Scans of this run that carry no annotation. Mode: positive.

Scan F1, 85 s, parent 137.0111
<pre>
[87.961,5%]
[89.009,7%]
[97.994,30%]
[98.992,6%]
[100.931,5%]
[101.952,6%]
[102.949,5%]
[106.892,4%]
[107.000,47%]
[107.990,7%]
[108.997,5%]
[116.004,100%]
[117.009,6%]
[117.878,7%]
[121.095,6%]
[123.982,6%]
[125.010,13%]
[125.969,6%]
[134.917,5%]
[134.979,9%]
[135.054,4%]
</pre>

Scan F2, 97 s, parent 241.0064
<pre>
[113.060,8%]
[148.069,7%]
[149.961,8%]
[162.972,100%]
[163.096,7%]
[163.979,6%]
[163.985,5%]
[164.975,7%]
[171.027,8%]
[180.983,33%]
[181.987,7%]
[190.050,9%]
[191.983,8%]
[198.994,15%]
[208.983,8%]
[212.980,7%]
[218.010,6%]
[228.923,7%]
</pre>

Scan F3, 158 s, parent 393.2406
<pre>
[125.006,51%]
[125.960,44%]
[135.063,44%]
[140.146,94%]
[149.026,100%]
[163.794,60%]
[211.922,42%]
[232.946,45%]
[239.096,45%]
[240.159,56%]
[249.902,44%]
[257.011,41%]
[266.995,41%]
[268.102,51%]
[283.111,47%]
[287.960,52%]
[293.010,55%]
[294.862,40%]
[295.050,40%]
[309.171,41%]
[314.954,56%]
[326.057,44%]
[329.083,41%]
[351.911,42%]
[355.128,56%]
[367.920,42%]
[372.960,54%]
[373.233,42%]
</pre>

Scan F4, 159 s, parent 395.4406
<pre>
[107.971,15%]
[122.056,10%]
[136.065,11%]
[140.146,27%]
[142.154,10%]
[164.878,10%]
[166.081,10%]
[169.165,10%]
[188.154,14%]
[195.941,10%]
[198.111,11%]
[198.204,10%]
[221.131,13%]
[223.147,13%]
[224.946,11%]
[230.910,10%]
[259.855,10%]
[263.961,12%]
[282.293,10%]
[295.851,11%]
[296.019,10%]
[311.169,12%]
[318.165,12%]
[346.805,10%]
[349.865,10%]
[350.192,13%]
[359.130,10%]
[393.210,100%]
</pre>

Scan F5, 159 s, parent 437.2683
<pre>
[136.015,49%]
[152.950,58%]
[154.054,49%]
[182.947,62%]
[206.926,100%]
[214.054,56%]
[225.140,66%]
[245.000,86%]
[263.121,84%]
[263.938,55%]
[266.934,59%]
[303.155,69%]
[308.867,66%]
[335.164,56%]
[337.112,52%]
[344.866,63%]
[360.107,66%]
[362.051,59%]
[390.226,56%]
[394.096,62%]
[399.049,62%]
[418.927,65%]
</pre>

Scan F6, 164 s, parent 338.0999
<pre>
[109.100,32%]
[118.028,31%]
[119.857,40%]
[150.156,37%]
[157.096,31%]
[185.030,32%]
[188.923,31%]
[204.124,58%]
[215.989,56%]
[221.248,34%]
[234.128,35%]
[248.983,37%]
[250.080,32%]
[257.980,100%]
[258.975,38%]
[263.130,47%]
[268.153,32%]
[280.129,33%]
[282.314,31%]
[305.081,44%]
[306.047,33%]
[309.139,31%]
[312.088,31%]
[312.926,38%]
[316.126,47%]
[332.114,31%]
[333.809,38%]
[336.169,45%]
</pre>

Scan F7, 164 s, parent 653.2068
<pre>
[107.089,6%]
[164.073,6%]
[177.049,6%]
[238.050,6%]
[256.264,5%]
[305.111,14%]
[318.104,6%]
[320.903,6%]
[338.077,100%]
[339.084,10%]
[340.074,44%]
[341.083,11%]
[344.181,6%]
[367.927,6%]
[386.238,6%]
[401.249,8%]
[409.156,6%]
[412.124,8%]
[416.913,5%]
[459.134,7%]
[469.002,5%]
[511.014,9%]
[519.243,7%]
[528.118,5%]
[554.042,6%]
[558.120,8%]
[574.041,7%]
[648.877,6%]
</pre>

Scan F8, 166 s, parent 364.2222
<pre>
[104.079,30%]
[136.064,100%]
[137.047,28%]
[154.080,29%]
[169.099,26%]
[173.991,35%]
[177.051,30%]
[190.068,27%]
[197.064,30%]
[198.138,30%]
[200.073,37%]
[207.002,31%]
[216.093,28%]
[220.089,32%]
[230.120,30%]
[236.136,28%]
[239.146,75%]
[246.981,26%]
[259.107,27%]
[261.127,26%]
[286.028,25%]
[287.973,33%]
[288.044,28%]
[303.074,32%]
[319.963,27%]
[327.193,37%]
[328.176,26%]
[334.693,26%]
</pre>

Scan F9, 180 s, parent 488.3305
<pre>
[177.078,40%]
[253.757,40%]
[255.129,38%]
[261.135,50%]
[306.776,40%]
[312.677,38%]
[317.168,61%]
[353.159,37%]
[376.053,40%]
[395.255,41%]
[412.284,43%]
[413.265,72%]
[414.192,40%]
[414.271,37%]
[415.276,37%]
[425.170,39%]
[430.298,46%]
[431.281,38%]
[447.140,61%]
[461.253,37%]
[464.558,53%]
[466.318,65%]
[468.239,51%]
[469.258,40%]
[470.283,100%]
[471.293,93%]
[485.290,44%]
[486.261,78%]
</pre>

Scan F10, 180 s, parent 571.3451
<pre>
[137.068,14%]
[189.086,16%]
[221.157,20%]
[238.020,15%]
[242.189,14%]
[253.152,13%]
[255.058,16%]
[273.107,13%]
[277.089,14%]
[285.221,14%]
[307.159,14%]
[319.163,23%]
[322.060,14%]
[323.132,14%]
[334.876,18%]
[354.915,14%]
[363.157,14%]
[390.061,14%]
[406.686,16%]
[407.248,14%]
[436.287,16%]
[455.230,17%]
[458.177,15%]
[460.663,23%]
[494.220,15%]
[528.143,15%]
[561.973,13%]
[569.295,100%]
</pre>

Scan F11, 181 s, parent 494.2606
<pre>
[107.970,49%]
[120.080,54%]
[136.981,58%]
[158.028,47%]
[165.122,59%]
[171.110,99%]
[196.010,58%]
[214.155,49%]
[225.101,56%]
[229.071,48%]
[239.148,48%]
[255.049,50%]
[266.114,61%]
[281.259,51%]
[283.104,50%]
[288.919,54%]
[308.192,48%]
[332.230,59%]
[356.991,54%]
[364.147,48%]
[381.194,52%]
[389.200,54%]
[431.173,52%]
[433.187,50%]
[451.137,60%]
[466.210,56%]
[486.289,60%]
[492.210,100%]
</pre>

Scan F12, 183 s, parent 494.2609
<pre>
[125.065,15%]
[169.052,15%]
[174.104,17%]
[195.097,15%]
[249.034,16%]
[284.079,16%]
[284.129,16%]
[288.923,15%]
[313.204,18%]
[319.838,16%]
[334.148,18%]
[335.947,15%]
[344.147,16%]
[366.078,19%]
[373.210,17%]
[376.677,15%]
[385.757,16%]
[389.750,16%]
[390.202,17%]
[396.695,15%]
[417.121,18%]
[424.673,17%]
[427.058,17%]
[451.221,15%]
[488.573,21%]
[491.432,16%]
[492.211,100%]
[492.332,19%]
</pre>

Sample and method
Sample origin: Cyanobacteria
MS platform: maXis
Preparation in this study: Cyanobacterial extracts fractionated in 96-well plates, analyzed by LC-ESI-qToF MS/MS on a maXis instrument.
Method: LC-ESI-qToF MS/MS, maXis
Data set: Cyanobacteria
Repository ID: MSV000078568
